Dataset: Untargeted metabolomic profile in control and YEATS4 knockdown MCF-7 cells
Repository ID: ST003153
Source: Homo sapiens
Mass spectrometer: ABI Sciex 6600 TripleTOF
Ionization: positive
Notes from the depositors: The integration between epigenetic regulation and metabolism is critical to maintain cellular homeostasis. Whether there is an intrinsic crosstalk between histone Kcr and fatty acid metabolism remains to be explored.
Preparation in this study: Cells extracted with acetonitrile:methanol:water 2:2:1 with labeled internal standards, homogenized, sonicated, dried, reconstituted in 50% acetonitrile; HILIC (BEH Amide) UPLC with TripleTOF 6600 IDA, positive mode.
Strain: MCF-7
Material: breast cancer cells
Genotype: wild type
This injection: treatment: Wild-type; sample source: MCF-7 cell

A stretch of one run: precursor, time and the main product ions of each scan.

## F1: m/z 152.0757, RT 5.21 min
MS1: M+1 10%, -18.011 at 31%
72.083|1000
63.009|224
107.075|193
56.049|154
134.063|154
106.069|116
152.072|116
43.021|77
74.029|77
77.041|77
79.056|77
59.039|39
60.047|39
60.979|39
65.044|39
68.049|39
76.027|39
80.049|39
81.060|39
87.010|39
89.027|39
90.892|39

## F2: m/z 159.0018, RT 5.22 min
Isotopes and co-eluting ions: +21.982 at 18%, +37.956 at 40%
98.979|1000
54.988|218
72.078|218
100.077|218
132.087|218
41.011|109
56.051|109
56.958|109
70.040|109
71.958|109
81.072|109
85.085|109
89.022|109
99.081|109
106.067|109
107.071|109
113.003|109
114.046|109
122.133|109
131.053|109
142.123|109
41.909|93

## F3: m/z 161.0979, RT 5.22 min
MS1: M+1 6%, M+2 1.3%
74.062|1000
56.051|874
42.035|842
71.063|216
57.037|206
99.056|190
98.065|143
58.069|114
76.040|114
100.042|114
43.020|86
70.067|86
72.045|86
102.057|86
117.068|86
41.043|57
45.031|57
68.050|57
84.052|57
88.025|57
126.064|57
46.020|29

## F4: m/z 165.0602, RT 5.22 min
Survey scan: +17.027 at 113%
82.999|1000
111.005|560
95.052|186
147.061|126
77.042|94
91.053|94
101.012|94
119.053|94
65.044|63
93.076|63
120.049|63
124.029|63
139.014|63
43.021|31
56.048|31
59.999|31
74.065|31
80.998|31
99.059|31
100.046|31
123.044|31
125.047|31

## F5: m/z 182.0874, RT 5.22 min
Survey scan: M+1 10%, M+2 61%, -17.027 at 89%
91.057|1000
119.051|707
123.045|432
95.052|408
136.078|331
98.977|138
77.040|81
107.051|74
82.999|60
54.986|41
56.052|41
99.982|41
118.069|41
147.049|41
65.040|33
109.064|33
81.073|24
93.073|24
103.058|24
105.045|24
108.084|24
111.007|24

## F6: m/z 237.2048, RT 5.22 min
136.078|1000
125.074|928
91.057|501
123.047|301
98.979|200
119.055|200
181.141|200
54.986|100
82.866|100
95.052|100
107.055|100
108.052|100
110.098|100
114.040|100
120.112|100
122.096|100
132.046|100
137.056|100
174.055|100
202.107|100
212.009|100
220.115|100

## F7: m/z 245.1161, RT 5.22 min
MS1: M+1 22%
184.096|1000
142.039|396
125.020|317
58.067|238
102.970|238
113.110|238
59.073|158
67.045|158
70.068|158
80.051|158
114.040|158
60.080|79
71.062|79
81.045|79
98.008|79
100.081|79
102.006|79
112.065|79
115.060|79
120.050|79
140.075|79
157.105|79

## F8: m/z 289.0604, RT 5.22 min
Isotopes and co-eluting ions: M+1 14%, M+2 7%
186.025|1000
112.023|800
158.031|800
140.025|600
243.047|600
116.020|400
152.041|400
168.015|400
175.130|400
72.069|200
84.051|200
86.099|200
102.954|200
113.112|200
161.027|200
171.062|200
176.124|200
197.046|200
199.050|200
214.020|200
225.895|200
270.928|200

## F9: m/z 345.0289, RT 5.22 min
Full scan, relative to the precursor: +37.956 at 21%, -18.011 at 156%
84.044|1000
160.904|667
176.880|667
60.973|333
110.073|333
122.026|333
128.954|333
130.938|333
148.989|333
185.164|333
195.055|333
201.955|333
206.016|333
212.230|333
214.034|333
219.149|333
230.163|333
266.308|333
270.196|333
287.251|333
342.747|333
46.031|286

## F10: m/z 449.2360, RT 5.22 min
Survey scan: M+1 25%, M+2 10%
449.235|1000
175.124|189
259.153|189
242.126|113
112.086|76
144.082|76
198.095|76
276.179|76
405.187|76
431.223|76
70.068|38
119.087|38
122.857|38
134.120|38
146.060|38
158.098|38
174.064|38
185.087|38
191.960|38
196.128|38
197.110|38
216.140|38

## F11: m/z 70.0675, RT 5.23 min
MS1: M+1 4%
70.067|1000
68.051|336
44.050|168
42.034|84
42.922|84
43.057|84
48.615|84
53.639|84
40.069|72
41.017|72
45.942|72
47.941|72
54.037|72
55.900|72
56.139|72
56.512|72
56.618|72
58.013|72
58.118|72
58.265|72
59.559|72
60.022|72

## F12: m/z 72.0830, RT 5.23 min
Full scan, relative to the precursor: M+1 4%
42.037|1000
56.050|397
57.057|247
55.054|148
72.082|148
41.027|37
41.332|37
41.583|37
42.515|37
45.612|37
50.750|37
52.636|37
53.040|37
57.164|37
57.560|37
57.909|37
58.342|37
60.037|37
65.558|37
70.065|37
42.913|32
43.041|32

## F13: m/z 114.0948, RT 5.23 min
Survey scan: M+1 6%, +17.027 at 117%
43.019|1000
68.050|708
72.083|507
41.041|323
44.052|323
55.056|323
114.095|323
70.044|161
42.034|81
53.016|81
60.055|81
78.062|81
83.117|81
98.010|81
106.067|81
108.933|81
47.991|69
50.032|69
56.081|69
58.030|69
60.903|69
61.025|69

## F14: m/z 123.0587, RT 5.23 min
80.051|1000
42.034|624
78.035|342
53.040|100
41.028|80
123.056|80
51.022|40
82.057|40
96.044|40
40.021|20
50.014|20
72.084|20
77.050|20
85.910|20
95.048|20
105.078|20
106.030|20
45.997|17
48.905|17
49.040|17
51.911|17
55.964|17

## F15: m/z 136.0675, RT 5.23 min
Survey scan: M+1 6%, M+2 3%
119.038|1000
136.064|540
92.029|197
91.056|143
65.038|53
67.031|53
94.044|53
109.051|53
80.053|35
107.054|35
116.047|35
43.042|18
54.037|18
77.008|18
82.044|18
105.052|18
120.024|18
123.053|18
130.152|18
47.902|15
53.042|15
57.949|15

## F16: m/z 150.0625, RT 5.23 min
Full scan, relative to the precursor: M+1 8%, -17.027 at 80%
61.011|1000
56.050|649
87.027|77
74.028|57
44.979|46
119.038|46
46.029|34
66.044|34
76.006|34
84.049|34
102.058|34
44.053|23
53.038|23
57.035|23
70.068|23
85.035|23
94.067|23
104.053|23
109.055|23
46.996|11
48.899|11
51.013|11

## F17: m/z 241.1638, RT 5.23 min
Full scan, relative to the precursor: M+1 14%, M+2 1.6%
98.978|1000
241.163|602
58.065|118
196.107|68
56.052|54
61.012|54
84.086|54
128.105|54
54.986|27
70.068|27
71.956|27
72.084|27
96.999|27
116.992|27
144.107|27
168.114|27
182.157|27
223.994|27
44.049|14
81.036|14
85.067|14
89.026|14

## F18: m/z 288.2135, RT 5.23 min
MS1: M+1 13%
86.099|1000
175.124|920
98.979|352
241.161|264
60.058|176
70.068|176
116.079|176
130.100|176
158.098|176
185.107|176
228.171|176
243.061|176
47.899|88
69.073|88
107.035|88
109.077|88
111.044|88
156.118|88
157.108|88
167.148|88
180.890|88
196.091|88

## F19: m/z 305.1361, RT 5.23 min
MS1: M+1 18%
150.060|1000
112.093|383
124.076|383
214.102|383
110.078|307
232.118|307
243.135|307
261.144|307
270.101|307
156.081|230
288.117|230
83.065|153
95.062|153
120.057|153
136.080|153
149.077|153
152.076|153
175.139|153
198.115|153
199.088|153
217.102|153
226.111|153

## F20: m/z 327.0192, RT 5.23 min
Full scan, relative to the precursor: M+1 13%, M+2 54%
98.987|1000
112.089|222
80.978|74
110.076|74
156.081|74
156.971|74
160.194|74
174.981|74
210.080|74
212.085|74
213.929|74
231.074|74
232.118|74
237.079|74
243.113|74
244.118|74
246.048|74
254.137|74
255.737|74
270.092|74
292.710|74
210.988|63

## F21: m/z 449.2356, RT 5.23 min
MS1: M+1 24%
449.239|1000
259.147|214
175.124|161
405.210|161
74.062|107
104.058|107
144.080|107
216.139|107
93.057|53
98.983|53
102.063|53
113.079|53
125.830|53
126.844|53
147.820|53
158.098|53
162.880|53
166.079|53
174.066|53
193.789|53
195.232|53
198.100|53

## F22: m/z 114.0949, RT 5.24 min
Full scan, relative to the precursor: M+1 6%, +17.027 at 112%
43.021|1000
72.083|1000
55.056|750
41.039|500
60.046|500
68.051|500
114.096|500
96.032|250
109.930|250
42.038|214
44.016|214
47.930|214
48.987|214
49.976|214
51.954|214
54.892|214
62.065|214
67.021|214
68.906|214
69.073|214
70.071|214
72.940|214

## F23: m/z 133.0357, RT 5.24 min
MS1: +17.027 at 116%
61.011|1000
70.063|1000
41.041|667
44.050|667
44.982|667
72.084|667
42.042|333
58.998|333
69.071|333
73.088|333
74.086|333
82.004|333
83.890|333
87.030|333
91.946|333
124.004|333
43.031|286
45.950|286
46.995|286
49.014|286
49.944|286
54.043|286

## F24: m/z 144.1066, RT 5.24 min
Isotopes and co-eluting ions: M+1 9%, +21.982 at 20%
85.029|1000
58.066|423
60.082|140
59.076|102
57.039|82
44.050|41
57.894|41
81.074|41
102.973|41
41.040|20
42.045|20
43.019|20
45.059|20
70.068|20
73.987|20
88.013|20
98.036|20
41.918|18
46.953|18
47.994|18
97.046|18
108.979|18

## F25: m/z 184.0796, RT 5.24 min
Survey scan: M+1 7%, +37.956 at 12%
125.003|1000
86.098|510
71.075|295
82.999|294
98.987|291
149.039|215
121.044|171
45.034|137
104.111|103
111.010|103
60.083|68
93.046|68
101.008|68
123.092|68
184.083|68
44.054|34
56.050|34
58.068|34
59.077|34
70.067|34
72.049|34
79.998|34

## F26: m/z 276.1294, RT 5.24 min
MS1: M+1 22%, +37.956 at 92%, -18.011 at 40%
130.051|1000
84.046|557
60.046|446
86.098|223
98.987|223
101.012|223
102.060|223
121.046|223
125.002|223
234.191|223
56.051|111
59.037|111
70.069|111
96.033|111
106.871|111
108.045|111
111.007|111
129.068|111
147.085|111
147.194|111
149.044|111
156.015|111

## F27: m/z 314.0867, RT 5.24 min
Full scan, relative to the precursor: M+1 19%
70.061|1000
130.056|1000
135.085|1000
176.879|1000
207.192|1000
230.137|1000
254.122|1000
269.162|1000
272.200|1000
296.059|1000
198.868|857
199.122|857
201.860|857
204.892|857
205.945|857
206.983|857
207.985|857
208.117|857
208.852|857
209.118|857
210.182|857
210.984|857

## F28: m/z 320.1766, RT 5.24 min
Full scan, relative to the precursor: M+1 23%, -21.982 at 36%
104.055|1000
84.083|750
98.062|500
129.114|500
130.093|500
146.067|500
48.996|250
61.013|250
76.073|250
94.038|250
107.013|250
127.029|250
129.918|250
130.933|250
147.121|250
173.085|250
175.160|250
261.100|250
199.076|214
200.037|214
203.911|214
204.028|214

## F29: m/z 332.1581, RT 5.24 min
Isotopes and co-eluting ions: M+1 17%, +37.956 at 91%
116.073|1000
123.056|750
60.048|500
136.067|500
48.063|250
54.069|250
70.073|250
83.053|250
98.986|250
113.888|250
115.900|250
140.068|250
141.842|250
147.114|250
156.072|250
157.085|250
166.125|250
176.875|250
185.097|250
208.107|250
239.960|250
254.131|250

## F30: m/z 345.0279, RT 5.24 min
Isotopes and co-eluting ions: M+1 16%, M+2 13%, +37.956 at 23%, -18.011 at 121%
70.068|1000
130.938|666
44.918|333
52.000|333
57.044|333
74.062|333
105.146|333
120.851|333
136.065|333
160.909|333
176.881|333
245.902|333
261.200|333
332.202|333
220.109|286
226.214|286
226.872|286
229.130|286
230.052|286
232.750|286
237.794|286
240.064|286

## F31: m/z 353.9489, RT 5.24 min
285.910|1000
340.931|521
341.926|405
62.929|227
312.935|227
313.910|227
104.074|151
58.061|76
62.061|76
81.012|76
90.025|76
139.079|76
162.063|76
166.101|76
176.823|76
195.246|76
240.827|76
254.119|76
279.097|76
279.337|76
281.040|76
341.199|76

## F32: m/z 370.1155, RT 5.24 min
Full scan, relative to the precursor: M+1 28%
219.074|1000
287.907|1000
168.136|500
171.174|500
197.805|500
249.132|500
256.261|500
267.302|500
274.754|500
318.015|500
327.928|500
331.677|500
340.911|500
341.799|500
354.167|500
231.962|428
233.050|428
234.064|428
235.093|428
236.154|428
236.999|428
240.010|428

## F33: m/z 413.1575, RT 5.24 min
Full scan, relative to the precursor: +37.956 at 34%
136.064|1000
162.045|769
281.111|553
70.068|528
213.128|422
116.073|211
120.070|211
145.070|211
176.879|211
100.993|106
123.084|106
158.087|106
187.114|106
201.894|106
210.125|106
211.145|106
234.854|106
248.126|106
250.101|106
250.821|106
276.743|106
327.989|106

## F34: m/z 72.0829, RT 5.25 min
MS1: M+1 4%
42.037|1000
57.061|657
56.053|333
72.083|333
43.043|167
55.054|167
41.027|83
41.913|83
42.565|83
51.898|83
53.042|83
53.741|83
55.866|83
40.925|71
43.993|71
44.996|71
48.944|71
49.938|71
53.896|71
54.006|71
54.705|71
56.180|71

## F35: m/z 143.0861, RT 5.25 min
68.051|1000
97.080|750
56.056|500
42.033|250
44.052|250
59.060|250
70.070|250
72.083|250
73.013|250
76.109|250
84.078|250
84.907|250
99.872|250
125.994|250
40.969|214
43.053|214
45.059|214
48.958|214
49.994|214
52.058|214
54.034|214
55.058|214

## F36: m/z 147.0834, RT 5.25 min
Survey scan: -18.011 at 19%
64.928|1000
44.050|677
84.080|236
91.058|189
101.022|142
105.956|142
133.964|142
56.049|94
58.995|94
65.043|94
83.059|94
115.056|94
58.066|47
67.053|47
71.885|47
87.907|47
102.036|47
119.095|47
130.027|47
132.957|47
41.037|40
95.010|40

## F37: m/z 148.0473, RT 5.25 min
74.007|1000
84.082|164
46.995|160
88.025|146
102.007|88
58.067|80
67.055|79
44.980|52
120.015|52
59.073|31
57.072|21
60.082|21
64.933|21
65.041|21
85.070|21
92.056|21
106.908|21
133.025|21
41.037|10
41.911|10
43.043|10
44.051|10

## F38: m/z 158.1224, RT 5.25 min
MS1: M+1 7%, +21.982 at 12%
70.066|1000
45.033|750
72.084|750
74.006|750
87.046|750
98.979|750
41.039|500
43.020|500
84.087|500
98.097|500
102.004|500
112.064|500
42.036|250
54.991|250
56.967|250
57.939|250
67.055|250
83.062|250
88.024|250
97.042|250
140.115|250
44.050|214

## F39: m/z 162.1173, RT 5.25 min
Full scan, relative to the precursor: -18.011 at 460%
85.033|1000
84.046|750
103.041|750
41.039|500
56.052|500
58.064|500
60.082|500
78.989|500
87.047|500
102.093|500
43.021|250
45.033|250
57.055|250
71.050|250
98.086|250
107.061|250
109.926|250
145.042|250
40.046|214
42.037|214
44.049|214
46.981|214

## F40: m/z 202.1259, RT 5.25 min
56.051|1000
84.047|503
156.044|377
58.998|251
60.045|251
118.068|251
43.057|126
70.024|126
72.084|126
73.055|126
96.019|126
101.044|126
102.967|126
112.044|126
114.077|126
119.079|126
120.077|126
130.050|126
148.888|126
171.156|126
187.222|126
128.919|108

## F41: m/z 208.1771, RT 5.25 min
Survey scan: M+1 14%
208.178|1000
193.148|216
192.152|96
59.051|64
70.067|64
74.059|64
84.962|64
136.074|64
137.087|64
61.050|32
84.046|32
115.030|32
124.089|32
126.024|32
134.880|32
165.119|32
178.141|32
190.115|32
126.858|27
128.964|27
132.845|27
138.979|27

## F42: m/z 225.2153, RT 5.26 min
96.083|1000
82.999|606
70.067|455
101.010|455
44.051|303
57.034|303
124.025|303
139.127|303
193.150|303
57.986|152
61.076|152
78.031|152
82.069|152
95.066|152
110.079|152
111.011|152
122.104|152
126.013|152
134.066|152
142.063|152
142.984|152
163.201|152

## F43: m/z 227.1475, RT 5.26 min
84.082|1000
95.063|159
101.010|159
110.075|159
68.050|80
70.074|80
82.077|80
84.998|80
96.084|80
97.062|80
107.054|80
111.053|80
113.084|80
125.079|80
136.087|80
144.930|80
164.134|80
168.143|80
181.068|80
193.076|80
209.029|80
136.982|68

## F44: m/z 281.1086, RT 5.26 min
150.057|1000
281.111|667
40.963|333
42.043|333
57.072|333
84.086|333
136.134|333
149.029|333
151.043|333
198.983|333
202.057|333
221.176|333
240.082|333
53.015|286
175.957|286
177.113|286
179.846|286
179.971|286
180.879|286
182.833|286
185.809|286
186.028|286

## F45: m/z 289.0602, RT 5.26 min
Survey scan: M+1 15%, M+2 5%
186.028|1000
112.024|591
140.020|473
158.035|473
243.048|473
86.098|355
72.084|237
116.079|237
128.115|237
175.126|237
176.126|237
197.041|237
60.058|118
75.974|118
88.011|118
110.005|118
117.067|118
124.015|118
125.060|118
168.023|118
169.043|118
199.050|118

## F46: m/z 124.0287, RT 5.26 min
42.035|1000
55.054|52
72.086|41
57.059|31
58.068|31
59.050|31
68.051|31
81.057|31
82.058|31
82.999|31
95.063|31
41.039|21
41.910|21
53.040|21
78.035|21
80.054|21
109.067|21
43.018|10
54.043|10
56.057|10
79.039|10
91.054|10

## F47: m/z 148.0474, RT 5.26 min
74.006|1000
84.083|218
46.995|160
67.056|151
88.024|120
102.004|86
44.980|72
120.015|51
58.066|38
56.052|29
59.074|29
69.062|29
85.065|29
41.041|19
42.036|19
44.052|19
57.071|19
60.082|19
64.930|19
65.043|19
130.092|19
139.006|19

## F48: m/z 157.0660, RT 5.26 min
111.059|1000
83.060|755
98.979|534
82.055|496
70.066|360
42.033|144
54.991|144
56.050|144
71.954|144
74.012|144
84.068|144
88.024|144
56.965|72
71.025|72
81.054|72
93.047|72
95.063|72
97.044|72
98.096|72
105.895|72
115.063|72
116.074|72

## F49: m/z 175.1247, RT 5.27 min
70.067|1000
60.056|79
84.082|47
56.052|31
74.007|31
100.029|31
102.016|31
112.088|31
116.071|31
130.068|31
42.033|16
44.015|16
71.051|16
72.089|16
79.034|16
82.036|16
85.016|16
86.009|16
88.026|16
90.002|16
98.068|16
98.971|16

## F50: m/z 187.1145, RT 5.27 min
70.067|1000

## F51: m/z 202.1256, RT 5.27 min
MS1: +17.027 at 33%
70.067|1000
56.050|535
84.048|237
156.037|237
62.061|158
69.069|158
96.047|158
98.982|158
100.980|158
118.068|158
57.026|79
58.065|79
58.977|79
65.041|79
73.077|79
83.001|79
85.030|79
86.042|79
90.062|79
91.064|79
102.052|79
102.971|79

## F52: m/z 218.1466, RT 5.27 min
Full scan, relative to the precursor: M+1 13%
85.030|1000
159.072|150
42.035|75
56.053|75
71.073|75
72.050|75
84.046|75
88.044|75
101.083|75
113.064|75
116.073|75
41.037|37
43.020|37
50.918|37
51.990|37
57.036|37
60.082|37
70.075|37
82.067|37
87.047|37
97.052|37
98.065|37

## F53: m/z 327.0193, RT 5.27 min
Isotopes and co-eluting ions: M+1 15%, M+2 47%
98.986|1000
67.059|71
70.066|71
80.977|71
93.003|71
97.915|71
153.074|71
156.936|71
174.992|71
175.124|71
180.080|71
215.033|71
233.087|71
236.913|71
250.221|71
251.298|71
261.235|71
281.780|71
302.906|71
318.857|71
216.962|61
217.915|61

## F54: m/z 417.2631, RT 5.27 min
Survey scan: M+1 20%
417.263|1000
86.100|309
175.123|245
271.186|203
158.098|95
225.131|68
399.252|61
112.089|50
197.136|46
70.068|31
115.088|31
116.074|31
156.122|31
288.215|31
243.146|23
375.250|23
387.246|23
44.052|16
60.047|16
69.071|16
102.059|16
201.130|16

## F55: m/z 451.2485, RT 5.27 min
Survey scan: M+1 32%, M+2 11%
417.263|1000
451.243|876
304.172|820
175.128|406
271.195|244
86.103|162
158.102|162
225.131|162
263.146|162
305.185|162
387.260|162
60.028|81
105.065|81
115.095|81
116.056|81
130.048|81
133.108|81
144.109|81
164.034|81
166.079|81
166.919|81
176.883|81

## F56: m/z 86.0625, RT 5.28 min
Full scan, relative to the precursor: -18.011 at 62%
40.906|1000
57.058|1000
64.098|1000
70.068|1000
42.036|857
43.039|857
44.013|857
44.940|857
45.050|857
45.959|857
46.974|857
48.050|857
48.943|857
50.961|857
51.079|857
51.945|857
58.008|857
62.951|857
65.890|857
66.949|857
73.102|857
81.100|857

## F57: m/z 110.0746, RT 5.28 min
58.070|1000
60.082|1000
44.993|500
54.936|500
56.050|500
63.060|500
66.036|500
67.043|500
82.054|500
93.046|500
42.947|428
43.969|428
48.953|428
54.033|428
57.078|428
69.968|428
77.042|428
78.026|428
83.060|428
89.115|428
91.068|428
95.001|428

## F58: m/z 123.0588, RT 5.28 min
42.035|1000
80.051|985
78.035|401
53.039|161
123.058|113
41.027|68
94.069|68
68.051|45
77.040|45
79.041|45
96.047|45
40.020|23
41.911|23
44.012|23
46.004|23
51.023|23
52.032|23
66.061|23
81.046|23
82.053|23
106.030|23
107.075|23

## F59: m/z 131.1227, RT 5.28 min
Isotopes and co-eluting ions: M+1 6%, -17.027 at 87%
72.082|1000
43.019|154
55.055|90
60.046|46
114.093|41

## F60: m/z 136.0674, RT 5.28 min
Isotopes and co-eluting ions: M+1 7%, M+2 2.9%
119.038|1000
72.083|358
136.067|347
92.026|259
91.056|102
67.029|75
94.039|75
65.037|60
82.041|45
109.014|45
55.054|30
77.042|30
107.045|30
43.031|15
43.992|15
54.011|15
58.070|15
60.047|15
73.016|15
99.905|15
108.002|15
117.053|15

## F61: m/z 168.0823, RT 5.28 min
95.062|1000
107.061|145
97.080|140
109.067|130
68.051|126
83.063|40
124.092|40
80.055|32
82.058|32
81.046|24
119.041|24
125.112|24
41.042|16
42.032|16
56.052|16
67.044|16
70.067|16
94.068|16
105.064|16
122.065|16
150.060|16

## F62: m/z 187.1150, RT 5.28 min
70.067|1000

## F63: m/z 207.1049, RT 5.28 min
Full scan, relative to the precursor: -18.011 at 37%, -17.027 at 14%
70.068|1000
60.045|240
74.060|133
120.067|106
42.036|52
102.057|52
56.052|35
116.074|35
57.034|17
72.047|17
84.000|17
85.970|17
111.011|17
136.973|17
142.019|17
150.067|17
151.055|17
178.845|17
201.046|17
144.904|15
145.063|15
146.014|15
